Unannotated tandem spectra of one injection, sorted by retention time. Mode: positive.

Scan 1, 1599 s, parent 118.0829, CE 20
             Peak m/z    relative abundance
-------------------------------------------
              118.086                   999

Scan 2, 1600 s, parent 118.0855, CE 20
             Peak m/z    relative abundance
-------------------------------------------
              118.086                   999

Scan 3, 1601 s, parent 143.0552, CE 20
             Peak m/z    relative abundance
-------------------------------------------
               83.021                   999

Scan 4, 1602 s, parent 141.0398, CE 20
             Peak m/z    relative abundance
-------------------------------------------
               83.022                   999

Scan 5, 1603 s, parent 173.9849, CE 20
             Peak m/z    relative abundance
-------------------------------------------
              118.087                   999

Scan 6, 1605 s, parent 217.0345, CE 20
             Peak m/z    relative abundance
-------------------------------------------
               98.975                   999
              116.986                   385

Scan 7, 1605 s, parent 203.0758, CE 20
             Peak m/z    relative abundance
-------------------------------------------
              101.008                   953
              119.019                   999

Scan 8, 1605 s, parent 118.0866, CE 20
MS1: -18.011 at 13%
             Peak m/z    relative abundance
-------------------------------------------
              118.086                   999

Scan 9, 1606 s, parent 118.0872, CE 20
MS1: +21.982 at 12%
             Peak m/z    relative abundance
-------------------------------------------
              118.086                   999

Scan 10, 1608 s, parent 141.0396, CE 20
             Peak m/z    relative abundance
-------------------------------------------
               83.022                   999

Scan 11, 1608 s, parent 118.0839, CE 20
             Peak m/z    relative abundance
-------------------------------------------
              118.086                   999

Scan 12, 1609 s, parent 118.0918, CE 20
             Peak m/z    relative abundance
-------------------------------------------
              118.087                   999

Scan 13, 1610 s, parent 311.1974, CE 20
             Peak m/z    relative abundance
-------------------------------------------
              311.198                   999

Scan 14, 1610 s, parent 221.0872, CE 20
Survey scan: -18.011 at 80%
             Peak m/z    relative abundance
-------------------------------------------
               98.975                   999

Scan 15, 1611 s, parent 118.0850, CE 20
             Peak m/z    relative abundance
-------------------------------------------
              118.086                   999

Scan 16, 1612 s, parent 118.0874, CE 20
             Peak m/z    relative abundance
-------------------------------------------
              118.086                   999

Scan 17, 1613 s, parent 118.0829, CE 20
             Peak m/z    relative abundance
-------------------------------------------
              118.086                   999

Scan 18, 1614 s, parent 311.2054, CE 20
             Peak m/z    relative abundance
-------------------------------------------
              311.199                   999

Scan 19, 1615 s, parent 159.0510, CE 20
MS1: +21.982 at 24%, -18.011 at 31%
             Peak m/z    relative abundance
-------------------------------------------
               98.975                   999

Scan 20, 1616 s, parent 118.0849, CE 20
             Peak m/z    relative abundance
-------------------------------------------
              118.087                   999

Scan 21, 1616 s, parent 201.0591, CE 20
             Peak m/z    relative abundance
-------------------------------------------
              101.008                   999
              119.019                   955

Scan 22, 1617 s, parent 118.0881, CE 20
             Peak m/z    relative abundance
-------------------------------------------
              118.087                   999

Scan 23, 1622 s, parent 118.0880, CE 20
             Peak m/z    relative abundance
-------------------------------------------
              118.087                   999

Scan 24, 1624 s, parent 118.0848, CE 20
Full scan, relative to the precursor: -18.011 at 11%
             Peak m/z    relative abundance
-------------------------------------------
              118.086                   999

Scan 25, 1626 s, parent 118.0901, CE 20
             Peak m/z    relative abundance
-------------------------------------------
              118.087                   999

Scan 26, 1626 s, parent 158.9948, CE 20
             Peak m/z    relative abundance
-------------------------------------------
               98.975                   999

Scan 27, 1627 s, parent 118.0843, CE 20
             Peak m/z    relative abundance
-------------------------------------------
              118.088                   999

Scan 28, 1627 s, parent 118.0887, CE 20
             Peak m/z    relative abundance
-------------------------------------------
              118.086                   999

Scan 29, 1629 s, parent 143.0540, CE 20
             Peak m/z    relative abundance
-------------------------------------------
               83.021                   999

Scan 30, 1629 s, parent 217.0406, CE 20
             Peak m/z    relative abundance
-------------------------------------------
               98.975                   999
              116.986                   289

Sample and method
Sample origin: Homo sapiens
Mass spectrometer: Bruker Impact II QqTOF
Run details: material: serum; clinical group: compensated NAFLD-related cirrhosis; method: HILIC; SeQuant ZIC-pHILIC Column; Bruker Impact II QqTOF; chromatography: HILIC; SeQuant ZIC-pHILIC Column
Dataset: Cirrhosis-related metabolomics study
Repository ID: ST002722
